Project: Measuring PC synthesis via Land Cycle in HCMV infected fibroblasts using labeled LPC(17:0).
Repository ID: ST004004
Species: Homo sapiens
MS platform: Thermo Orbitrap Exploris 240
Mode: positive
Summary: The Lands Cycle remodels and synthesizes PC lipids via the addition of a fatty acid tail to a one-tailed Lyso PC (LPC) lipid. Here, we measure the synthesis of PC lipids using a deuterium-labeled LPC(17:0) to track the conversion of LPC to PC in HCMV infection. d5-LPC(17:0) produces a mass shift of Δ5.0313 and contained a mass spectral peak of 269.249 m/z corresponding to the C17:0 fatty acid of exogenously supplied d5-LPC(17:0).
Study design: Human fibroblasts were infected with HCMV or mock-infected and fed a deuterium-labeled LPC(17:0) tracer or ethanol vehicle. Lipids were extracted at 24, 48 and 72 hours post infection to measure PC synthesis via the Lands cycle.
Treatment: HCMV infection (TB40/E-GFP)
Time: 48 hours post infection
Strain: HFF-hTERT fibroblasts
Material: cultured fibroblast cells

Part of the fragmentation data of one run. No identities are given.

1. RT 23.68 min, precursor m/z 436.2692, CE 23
mz,intensity
59.944,44
64.957,52
127.850,47
202.090,100
214.852,56
298.952,45
392.972,53
430.716,50

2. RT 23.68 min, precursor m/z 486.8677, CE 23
mz,intensity
54.903,87
113.900,81
219.220,85
336.325,93
419.172,92
466.374,100

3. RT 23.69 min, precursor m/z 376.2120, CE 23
mz,intensity
135.087,79
138.900,100
159.976,86
188.861,76
202.819,77
266.885,78
289.199,82
332.907,82
341.409,89

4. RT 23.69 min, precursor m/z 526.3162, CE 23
mz,intensity
70.000,87
87.987,100
95.126,77
151.923,84
176.901,78
279.769,82
288.175,94
347.076,94

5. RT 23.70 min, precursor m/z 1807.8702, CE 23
mz,intensity
151.270,38
218.908,40
228.967,100
278.865,34
779.926,35
1111.979,41
1207.436,41

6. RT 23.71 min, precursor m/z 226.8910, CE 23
mz,intensity
50.406,68
54.920,66
80.981,100
94.503,78
142.989,68
212.559,68

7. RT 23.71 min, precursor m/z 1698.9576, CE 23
mz,intensity
168.288,88
197.872,82
202.624,100
264.072,85

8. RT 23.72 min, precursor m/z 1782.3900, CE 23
mz,intensity
191.924,31
216.150,28
221.469,29
222.140,28
223.706,29
228.960,100
232.985,29
361.643,29
398.543,36
537.445,32
731.837,28
1010.741,28
1174.753,39
1174.930,33

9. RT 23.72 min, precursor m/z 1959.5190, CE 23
mz,intensity
175.157,57
183.310,47
188.747,53
191.450,58
202.090,100
208.792,52
297.734,55
333.005,49
350.599,69
457.165,49
514.598,58
568.124,54
599.935,53
1931.203,58

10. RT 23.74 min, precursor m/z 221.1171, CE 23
mz,intensity
69.975,5
90.977,23
221.117,100

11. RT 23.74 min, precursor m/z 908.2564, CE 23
mz,intensity
202.089,100
214.035,65
236.881,52
431.083,65
432.955,51
624.343,55
666.654,60
828.953,62

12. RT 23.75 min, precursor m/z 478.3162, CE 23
mz,intensity
56.983,94
123.835,93
161.971,100
294.940,98

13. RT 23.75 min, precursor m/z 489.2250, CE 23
mz,intensity
112.140,6
116.006,6
123.167,5
144.924,6
146.108,6
168.827,6
489.225,100

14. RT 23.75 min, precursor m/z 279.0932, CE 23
mz,intensity
79.052,4
79.885,5
166.164,5
182.235,4
279.093,100

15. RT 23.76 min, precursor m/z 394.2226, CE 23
mz,intensity
54.010,88
63.948,84
73.004,69
85.046,100
86.960,76
211.026,83

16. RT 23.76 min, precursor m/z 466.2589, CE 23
mz,intensity
147.943,89
155.972,84
170.157,100
259.757,89
340.762,86
348.214,87

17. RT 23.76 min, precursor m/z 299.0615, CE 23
mz,intensity
132.148,42
202.089,66
216.095,34
225.128,62
228.965,100
249.720,35
255.250,40

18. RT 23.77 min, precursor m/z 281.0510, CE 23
mz,intensity
56.047,25
139.999,25
152.131,24
200.948,27
281.051,100

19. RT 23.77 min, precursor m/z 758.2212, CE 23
mz,intensity
149.045,12
167.056,8
202.089,9
221.085,19
225.044,9
239.095,20
281.051,33
295.104,9
299.062,100
355.070,50
359.029,44
415.037,38
429.089,67
503.107,52

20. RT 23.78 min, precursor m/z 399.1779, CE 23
mz,intensity
50.943,2
91.947,2
97.975,2
109.956,2
210.895,2
250.862,2
274.810,2
399.178,100

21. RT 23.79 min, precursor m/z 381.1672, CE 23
mz,intensity
56.923,5
64.015,5
88.978,5
381.167,100

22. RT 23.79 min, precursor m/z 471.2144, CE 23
mz,intensity
70.080,17
202.090,37
320.212,17
398.461,19
402.934,22
435.092,22
471.215,100

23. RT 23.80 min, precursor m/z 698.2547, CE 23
mz,intensity
88.978,100
221.085,89
228.969,86
294.145,71
295.104,79
315.298,68
335.296,77
411.113,72
694.235,73

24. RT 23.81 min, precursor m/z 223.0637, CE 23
mz,intensity
102.978,26
110.093,26
223.064,100

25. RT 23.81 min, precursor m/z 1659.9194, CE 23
mz,intensity
165.753,25
202.078,100
274.416,26
419.939,24
424.877,28
523.575,24
524.980,27
566.236,23
584.946,26

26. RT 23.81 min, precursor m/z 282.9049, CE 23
mz,intensity
52.066,13
57.892,14
88.978,14
95.875,13
113.843,14
202.078,100
203.081,14
204.072,14
228.969,19
233.093,15
243.901,13
276.188,14

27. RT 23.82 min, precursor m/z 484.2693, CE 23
mz,intensity
106.857,20
106.957,19
202.077,100
203.082,18
358.187,19
437.534,20
484.276,34

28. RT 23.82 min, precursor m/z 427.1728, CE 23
mz,intensity
123.120,11
160.840,13
202.078,68
228.964,12
305.702,10
329.825,12
337.319,11
404.359,12
427.172,100

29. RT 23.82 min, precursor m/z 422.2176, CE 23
mz,intensity
84.923,15
160.185,15
202.078,100
214.862,18
228.971,48
331.174,14
383.241,14

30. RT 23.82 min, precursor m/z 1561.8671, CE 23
mz,intensity
202.078,100
203.082,24
257.205,17
272.481,17
275.529,15
363.491,17
1063.767,18
1255.746,20
1278.878,26
1452.362,20

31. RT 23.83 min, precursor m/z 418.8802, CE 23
mz,intensity
95.018,17
109.086,18
113.091,20
135.102,19
157.154,17
202.078,100
203.083,24

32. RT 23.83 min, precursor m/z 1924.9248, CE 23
mz,intensity
152.807,17
177.384,19
192.038,17
196.103,21
202.078,100
325.281,20
463.925,17
618.485,18
694.655,19
718.242,17
1565.427,19
1616.343,19
1648.218,18

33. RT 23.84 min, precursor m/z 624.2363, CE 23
mz,intensity
99.986,14
136.104,14
159.858,14
172.143,16
189.935,15
202.078,100
326.190,17
435.710,17
567.792,17

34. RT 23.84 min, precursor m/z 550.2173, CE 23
mz,intensity
93.094,17
96.945,19
97.916,16
115.038,16
121.103,17
202.078,100
366.935,15
401.464,15
471.324,22
475.656,18

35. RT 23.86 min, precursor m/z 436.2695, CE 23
mz,intensity
113.979,77
122.076,86
127.048,95
142.084,100
234.010,94

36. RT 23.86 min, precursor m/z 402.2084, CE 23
mz,intensity
97.859,92
98.257,81
111.343,97
136.007,88
141.617,100
152.767,97
295.710,99

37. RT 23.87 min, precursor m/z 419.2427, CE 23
mz,intensity
116.142,87
133.856,94
146.831,100
315.779,91

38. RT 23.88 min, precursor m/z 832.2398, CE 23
mz,intensity
149.045,9
221.084,10
228.967,10
239.096,10
281.053,10
299.062,22
355.070,100
415.036,12
429.087,13

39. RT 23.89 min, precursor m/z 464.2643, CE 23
mz,intensity
58.452,76
59.400,100
64.903,80
67.506,77
92.279,72
95.058,83
100.687,82
110.781,72
340.543,85

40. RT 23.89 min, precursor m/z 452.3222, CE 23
mz,intensity
66.014,77
73.946,78
95.016,79
99.037,77
131.942,87
197.222,95
228.972,82
246.127,72
285.116,100

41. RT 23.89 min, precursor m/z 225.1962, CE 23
mz,intensity
111.936,13
186.007,11
194.169,11
225.196,100

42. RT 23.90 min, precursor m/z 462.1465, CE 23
mz,intensity
69.067,89
85.989,84
100.932,100
157.874,83

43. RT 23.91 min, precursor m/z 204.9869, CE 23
mz,intensity
56.997,11
84.960,25
88.978,17
189.060,12
204.987,100

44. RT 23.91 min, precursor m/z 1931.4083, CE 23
mz,intensity
179.569,47
228.957,85
228.972,100
273.493,42
291.682,38
377.748,37
386.130,36
412.355,42
481.251,41
826.619,36

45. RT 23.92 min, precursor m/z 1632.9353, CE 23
mz,intensity
168.231,94
187.646,77
492.797,100
798.773,95
936.249,98

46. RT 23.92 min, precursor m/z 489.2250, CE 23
mz,intensity
60.387,7
83.031,6
85.437,6
92.359,6
102.363,6
122.657,6
130.114,7
148.285,6
169.265,5
231.618,5
270.478,6
384.527,6
489.225,100

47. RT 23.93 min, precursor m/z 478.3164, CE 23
mz,intensity
88.978,28
228.963,100
255.194,25
310.702,25
388.142,30
400.731,21

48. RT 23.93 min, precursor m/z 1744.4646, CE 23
mz,intensity
191.733,24
223.763,22
225.196,21
228.965,100
240.794,22
243.928,24
249.779,21
343.488,26
347.162,22
483.891,25
1148.057,23

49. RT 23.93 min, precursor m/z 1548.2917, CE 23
mz,intensity
154.093,87
179.861,72
198.643,75
217.748,72
289.270,69
390.628,88
577.854,79
668.978,100
760.450,91
863.067,78
1237.296,75

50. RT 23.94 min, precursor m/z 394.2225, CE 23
mz,intensity
52.398,96
56.988,83
63.090,75
66.802,74
96.109,91
103.579,100
133.251,80
142.318,83
165.557,100
194.641,84
223.606,90

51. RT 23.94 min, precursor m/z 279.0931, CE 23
mz,intensity
54.722,5
56.326,5
64.936,6
74.741,5
86.328,6
159.507,5
177.527,6
228.966,7
279.093,100

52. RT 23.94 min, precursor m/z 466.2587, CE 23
mz,intensity
60.558,67
71.795,68
76.714,77
78.535,72
88.652,73
111.396,79
131.667,100
171.161,74
228.965,92
307.123,79

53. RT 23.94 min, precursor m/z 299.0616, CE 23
mz,intensity
62.926,52
99.862,51
155.087,49
225.127,100

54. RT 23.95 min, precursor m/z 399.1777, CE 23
mz,intensity
58.990,2
168.171,2
198.177,2
228.968,5
399.178,100

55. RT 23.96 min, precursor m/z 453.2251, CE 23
mz,intensity
81.073,27
172.870,31
210.760,27
264.220,33
453.225,100

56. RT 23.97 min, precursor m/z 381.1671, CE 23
mz,intensity
65.994,6
96.038,7
122.904,6
138.820,6
164.965,6
202.066,12
228.964,26
307.668,6
381.167,100

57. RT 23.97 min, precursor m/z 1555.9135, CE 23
mz,intensity
208.305,74
286.134,75
325.697,84
330.878,83
457.265,75
537.245,92
572.501,82
668.610,79
754.487,100
813.031,92
1013.401,94
1013.969,89
1073.756,88
1319.401,90

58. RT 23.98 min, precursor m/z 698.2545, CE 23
mz,intensity
77.944,75
84.037,90
87.886,75
104.935,81
109.043,84
119.985,97
162.983,97
219.852,94
221.084,100
338.341,91
524.625,79

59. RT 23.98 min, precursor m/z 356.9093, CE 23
mz,intensity
51.976,100
56.979,99
146.060,98

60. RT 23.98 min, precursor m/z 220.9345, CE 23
mz,intensity
90.977,100
174.074,20

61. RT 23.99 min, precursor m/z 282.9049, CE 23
mz,intensity
135.124,74
170.138,64
205.024,66
228.965,100

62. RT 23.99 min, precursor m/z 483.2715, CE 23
mz,intensity
58.912,45
92.895,49
106.880,35
163.852,37
174.871,42
178.018,38
228.958,88
228.972,100

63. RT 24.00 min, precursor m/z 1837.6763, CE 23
mz,intensity
158.397,79
160.035,89
176.381,81
183.778,89
272.033,100
282.143,91
314.193,96
339.511,88
369.474,98
591.579,96
692.774,88
1107.680,83
1190.412,97
1208.416,81

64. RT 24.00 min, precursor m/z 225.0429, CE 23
mz,intensity
50.062,26
169.093,28
178.132,27
225.043,100

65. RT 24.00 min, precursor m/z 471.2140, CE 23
mz,intensity
280.248,20
305.923,17
421.019,15
471.215,100

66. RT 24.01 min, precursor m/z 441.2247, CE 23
mz,intensity
171.869,3
172.802,3
228.965,4
258.875,4
265.873,3
402.475,4
441.224,100

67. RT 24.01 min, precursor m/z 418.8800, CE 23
mz,intensity
101.136,51
121.152,56
156.074,58
191.209,54
228.963,100
398.056,67
398.099,51

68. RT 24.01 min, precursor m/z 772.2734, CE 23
mz,intensity
80.948,100
88.007,65
293.727,76
369.120,77
660.994,79

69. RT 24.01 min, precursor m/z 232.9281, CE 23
mz,intensity
52.865,73
56.324,84
64.138,88
74.245,76
88.978,100
92.465,80
103.265,90
134.545,78
214.611,93

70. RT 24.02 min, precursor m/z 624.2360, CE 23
mz,intensity
156.882,67
156.932,62
237.877,58
463.497,100
556.352,62
603.214,66

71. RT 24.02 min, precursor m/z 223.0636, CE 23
mz,intensity
54.010,28
155.074,29
184.010,26
218.121,28
223.064,100

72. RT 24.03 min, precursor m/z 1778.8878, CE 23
mz,intensity
216.733,86
237.576,86
239.293,94
257.467,83
264.324,97
426.865,75
616.106,100
750.942,95
896.859,99

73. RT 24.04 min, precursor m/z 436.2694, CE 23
mz,intensity
55.983,47
67.003,44
228.964,100
268.202,62
307.759,48
310.725,52

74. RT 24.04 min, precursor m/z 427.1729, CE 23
mz,intensity
66.918,18
113.044,17
194.085,18
250.819,18
357.922,17
427.173,100

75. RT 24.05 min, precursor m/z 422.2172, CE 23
mz,intensity
73.986,50
169.911,47
171.125,49
173.000,54
202.090,100
224.218,45
228.970,72
252.209,48
313.265,48
347.652,52

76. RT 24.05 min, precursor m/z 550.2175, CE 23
mz,intensity
196.188,24
214.083,25
228.962,100
250.761,25
389.860,26
420.952,25
542.582,23

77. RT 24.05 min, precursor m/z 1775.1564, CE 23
mz,intensity
758.700,93
1094.631,100

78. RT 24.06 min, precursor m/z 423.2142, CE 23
mz,intensity
76.094,92
192.210,85
312.956,100
351.148,92

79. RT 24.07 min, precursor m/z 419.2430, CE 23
mz,intensity
52.983,29
168.081,30
203.154,28
228.957,41
228.973,100
305.060,29

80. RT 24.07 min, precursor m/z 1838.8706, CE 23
mz,intensity
156.178,17
202.078,100
222.369,16
324.651,17
337.616,15
443.210,16

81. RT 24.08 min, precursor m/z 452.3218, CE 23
mz,intensity
81.107,23
112.137,26
202.078,100
228.965,44

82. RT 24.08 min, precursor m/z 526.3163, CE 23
mz,intensity
155.810,19
202.078,100
276.704,19
278.971,18
279.921,20
314.925,23

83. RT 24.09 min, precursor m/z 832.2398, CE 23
mz,intensity
129.100,10
157.814,9
202.078,48
239.095,15
281.051,22
299.063,25
306.283,12
355.070,100
415.036,14
429.091,13
644.268,9
710.754,10

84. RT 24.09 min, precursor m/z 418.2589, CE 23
mz,intensity
59.999,21
70.895,22
76.027,22
88.978,20
130.954,20
202.077,100
359.055,22

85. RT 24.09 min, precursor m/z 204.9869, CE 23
mz,intensity
78.085,11
88.978,18
176.895,11
202.079,61
204.987,100

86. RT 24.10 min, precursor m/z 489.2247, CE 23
mz,intensity
64.986,6
65.082,6
78.107,6
109.119,6
109.985,6
118.943,6
131.060,7
186.778,7
190.063,6
202.078,40
228.963,9
301.363,7
382.179,6
489.225,100

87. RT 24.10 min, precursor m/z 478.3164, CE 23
mz,intensity
66.888,20
82.020,17
92.062,20
105.077,20
108.898,23
198.092,20
202.078,100

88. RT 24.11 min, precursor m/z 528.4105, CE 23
mz,intensity
81.110,18
116.005,20
202.078,100
396.393,18

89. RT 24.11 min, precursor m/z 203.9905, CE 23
mz,intensity
57.935,17
73.075,17
83.063,17
142.147,16
178.889,19
202.078,93
203.990,100

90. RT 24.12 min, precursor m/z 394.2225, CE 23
mz,intensity
244.221,100
296.843,78
336.824,69
345.175,71

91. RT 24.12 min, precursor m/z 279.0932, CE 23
mz,intensity
63.041,7
113.996,5
156.830,5
279.093,100
